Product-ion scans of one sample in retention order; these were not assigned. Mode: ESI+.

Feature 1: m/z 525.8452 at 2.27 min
125.0005 6
184.0738 100
185.0768 33
507.3674 11

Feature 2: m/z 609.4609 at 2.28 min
71.0753 2
71.0816 3
86.0973 19
148.8880 2
184.0729 18
198.0901 6
232.9882 15
293.0007 2
293.0128 3
295.2021 3
415.2039 28
415.2306 2
489.2263 56
538.4146 6
549.2487 4
549.2697 20
549.3611 8
550.2789 5
573.3245 5
609.4605 100

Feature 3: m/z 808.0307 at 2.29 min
146.9820 4
487.2807 26
544.6482 3
546.3523 100
614.1802 4
808.0359 41

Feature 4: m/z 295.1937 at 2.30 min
56.9738 1
59.0712 1
116.9682 4
152.0450 1
177.0944 1
195.0343 6
195.0674 1
197.0821 1
237.0826 12
253.1445 1
295.1946 100

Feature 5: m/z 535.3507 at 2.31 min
104.1068 5
104.1117 8
166.0639 3
184.0749 13
184.0938 3
244.9460 7
279.2338 14
330.0364 2
341.3033 7
356.1976 2
378.1064 8
381.0525 8
440.1585 2
453.1812 7
475.2558 14
490.3120 45
494.2234 5
505.8264 7
506.3617 34
526.3620 5
533.6982 10
535.3549 100

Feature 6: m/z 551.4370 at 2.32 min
86.0980 5
125.0006 5
146.9824 3
184.0732 49
185.0759 10
232.9834 6
295.1933 100
313.2060 8
341.3071 11
487.2752 15
491.2269 32
506.3605 7
507.3519 4
510.1901 9
533.3382 8
533.3860 6
551.4308 67

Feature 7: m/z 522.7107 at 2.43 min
104.1106 17
184.0725 100
311.3226 4
504.3413 11
506.3537 54

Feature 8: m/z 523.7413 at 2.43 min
104.1085 9
124.9999 6
166.0637 4
184.0745 100
341.3011 4
506.3595 82
506.4031 4

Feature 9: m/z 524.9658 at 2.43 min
86.0981 8
104.1080 25
124.9999 11
166.0618 3
184.0732 100
258.1105 3
341.3044 7
447.2865 3
506.3607 40
522.7117 4

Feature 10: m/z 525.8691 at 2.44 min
86.0981 7
104.1079 24
105.1108 6
125.0000 11
184.0732 100
185.0765 27
342.3085 6
507.3636 47
523.7076 4

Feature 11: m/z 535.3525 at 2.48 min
86.0981 2
104.1078 10
181.0269 2
184.0741 2
195.0589 2
218.9301 1
221.0060 1
240.1020 3
307.2456 1
330.0368 1
341.3052 4
356.1993 2
365.2026 1
365.2149 1
370.3615 1
431.2378 2
447.2852 1
487.2709 1
487.2890 2
490.3151 13
505.8173 2
506.3604 24
508.3253 4
524.3690 8
526.3462 3
526.3654 1
533.6237 1
535.3564 100

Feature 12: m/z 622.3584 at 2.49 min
104.1078 48
162.9470 18
184.0733 43
236.9844 6
323.2251 9
447.2178 30
459.2191 42
503.2459 33
506.2927 72
562.3178 100
563.2672 6
620.3742 10

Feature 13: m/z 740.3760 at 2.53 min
487.2792 18
546.3541 100
740.3820 14

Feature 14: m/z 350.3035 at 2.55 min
127.0839 5
266.1717 23
309.2128 16
333.2744 52
350.3033 100

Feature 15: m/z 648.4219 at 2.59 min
124.9988 1
184.0740 27
219.1750 8
529.2534 1
532.3087 3
563.3339 1
588.2570 2
588.3274 2
619.1675 7
648.4237 100

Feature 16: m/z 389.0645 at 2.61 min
116.9690 35
134.9792 5
195.0363 100
371.0556 17
389.0656 6

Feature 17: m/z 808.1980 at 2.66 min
555.1719 4
614.1819 100
616.1772 11
808.2101 98

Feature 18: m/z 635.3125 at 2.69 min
184.0743 30
337.0208 58
355.8726 21
393.0905 100
440.9962 24
493.2164 25
500.1436 42
503.1245 8
525.1815 43
557.1754 26
558.1815 9
581.2456 18
618.1676 9
618.2149 37
635.3035 19

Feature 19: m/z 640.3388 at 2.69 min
338.0287 5
339.0282 6
395.0934 6
396.0940 7
471.1225 8
527.1857 20
528.1871 23
582.2443 8
583.2479 37
584.2516 100

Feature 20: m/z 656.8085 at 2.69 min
337.0226 3
393.0915 3
525.1840 11
527.1864 6
581.2458 36
582.2437 8
583.2511 24
635.2801 5
637.3055 100
639.3135 80
654.3323 16
656.8090 18

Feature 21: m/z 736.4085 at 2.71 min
100.1140 10
100.1324 2
487.2867 2
618.1833 2
637.3264 1
660.2809 1
660.3034 1
714.2723 2
736.4070 100

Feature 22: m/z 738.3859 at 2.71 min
102.0924 7
102.1280 4
102.1400 2
337.0168 2
469.1064 3
525.1821 5
581.2457 27
637.3096 45
678.2742 3
696.0806 2
720.3094 2
738.3959 100

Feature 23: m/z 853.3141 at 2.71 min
217.0175 33
659.2872 71
853.3173 100

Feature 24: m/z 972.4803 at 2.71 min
581.2433 13
637.3049 100
654.3309 26
972.4843 24

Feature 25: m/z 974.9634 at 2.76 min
546.3765 2
635.2836 3
637.3038 47
644.3232 5
654.3159 5
654.3447 9
659.2876 47
659.3265 19
808.7200 12
974.9571 100

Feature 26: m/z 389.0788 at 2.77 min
116.9685 34
134.9784 4
195.0360 100
371.0540 18

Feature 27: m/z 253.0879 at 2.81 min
59.0643 44
114.9525 4
116.9688 71
134.9791 5
195.0359 100
253.0855 7

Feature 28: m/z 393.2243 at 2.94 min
71.0877 6
71.1020 4
116.9676 5
149.0242 100
167.0341 14
195.0376 37
199.1401 4
232.9820 6
292.1949 4
293.0045 7
310.1480 13
351.1826 8
351.1931 6
376.2572 38
393.2212 13

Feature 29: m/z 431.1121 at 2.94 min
116.9683 26
134.9781 4
195.0358 68
237.0828 100
431.1069 10

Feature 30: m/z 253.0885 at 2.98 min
59.0636 46
114.9530 4
116.9683 90
134.9786 7
152.9886 3
195.0361 100
253.0914 9

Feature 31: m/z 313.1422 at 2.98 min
91.0565 60
116.9680 18
118.0867 14
119.0912 27
121.0428 14
149.0242 100
205.0840 24
212.0621 3
254.1375 7
295.1888 26

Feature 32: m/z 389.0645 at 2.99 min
116.9685 33
134.9800 5
195.0364 100
371.0549 18
389.0648 5

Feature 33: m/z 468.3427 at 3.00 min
59.0606 2
62.0695 5
324.9106 11
407.9272 4
425.3069 36
450.3308 22
468.3441 100

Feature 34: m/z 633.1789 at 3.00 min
491.2021 1
497.1326 2
498.1501 22
511.1646 1
555.1470 9
556.1486 4
556.1688 3
557.1763 2
560.1462 7
560.1692 3
571.1777 33
573.1626 2
600.1661 1
605.1823 2
615.1696 14
616.1779 28
618.1483 2
633.1786 100

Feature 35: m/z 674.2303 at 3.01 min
441.9830 5
557.1637 6
614.1799 34
616.1766 100
674.2316 24

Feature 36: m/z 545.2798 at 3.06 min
165.0306 6
183.0429 21
201.0396 3
229.0017 41
379.1090 8
435.1697 100
545.2786 35

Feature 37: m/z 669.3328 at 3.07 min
181.0247 2
283.1041 1
313.1188 6
369.1861 9
557.2121 13
608.8082 2
613.2675 40
616.1751 9
616.1981 5
633.1763 8
667.2292 2
669.3301 100

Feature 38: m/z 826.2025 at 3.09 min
614.1644 6
616.1777 16
632.1703 90
808.1943 3
826.2003 100

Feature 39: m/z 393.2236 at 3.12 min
71.0876 8
84.0801 5
116.9669 6
127.0925 7
149.0225 100
167.0348 18
195.0341 16
197.0552 8
208.1393 4
232.9859 13
250.9894 7
261.1512 8
293.0079 4
376.2552 34
393.2277 5

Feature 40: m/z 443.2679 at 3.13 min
309.2104 100
323.2244 8
327.2202 10
383.2495 9
383.2577 4
443.2672 79

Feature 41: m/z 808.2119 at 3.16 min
555.1646 3
614.1797 88
616.1750 10
808.2078 100

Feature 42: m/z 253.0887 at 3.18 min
59.0644 46
114.9527 3
116.9687 78
134.9777 6
195.0358 100
253.0893 10

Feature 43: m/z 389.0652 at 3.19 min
116.9687 33
134.9788 5
195.0358 100
371.0550 19
389.0644 6

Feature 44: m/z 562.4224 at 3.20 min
104.1072 4
217.0173 100
218.0221 31
368.2868 13
501.2825 3
502.2771 11
521.2391 4
562.4200 73

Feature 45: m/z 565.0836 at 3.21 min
116.9691 5
195.0370 28
329.0115 20
371.0543 100

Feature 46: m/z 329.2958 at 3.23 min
57.0778 7
58.0785 2
59.0631 2
69.0733 4
71.0893 6
97.0979 2
116.9739 2
181.0956 10
232.9854 2
294.2094 6
329.2974 100

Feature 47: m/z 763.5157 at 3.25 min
309.2095 19
327.2192 3
365.2410 1
383.2489 11
401.2585 10
417.8920 1
419.2227 8
475.2947 2
475.3177 1
479.2964 1
591.3654 1
635.4905 8
635.5206 1
653.5019 18
705.4636 1
722.4406 1
727.5374 25
763.5148 100

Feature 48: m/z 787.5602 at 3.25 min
309.2120 17
383.2505 8
401.2527 6
443.2682 79
635.4861 12
653.4951 8
727.5381 34
787.5564 100

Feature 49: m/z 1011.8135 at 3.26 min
309.2073 5
635.4848 3
653.5031 3
667.5150 83
727.5421 12
1011.8097 100

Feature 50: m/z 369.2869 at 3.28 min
59.0621 2
85.0541 1
201.0441 6
266.1732 3
369.2884 100

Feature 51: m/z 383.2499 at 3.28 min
323.2268 100
324.2289 8
341.2359 7
383.2543 19

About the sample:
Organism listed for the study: Homo sapiens/Rattus norvegicus
Run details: method: QTOF positive mode
Dataset: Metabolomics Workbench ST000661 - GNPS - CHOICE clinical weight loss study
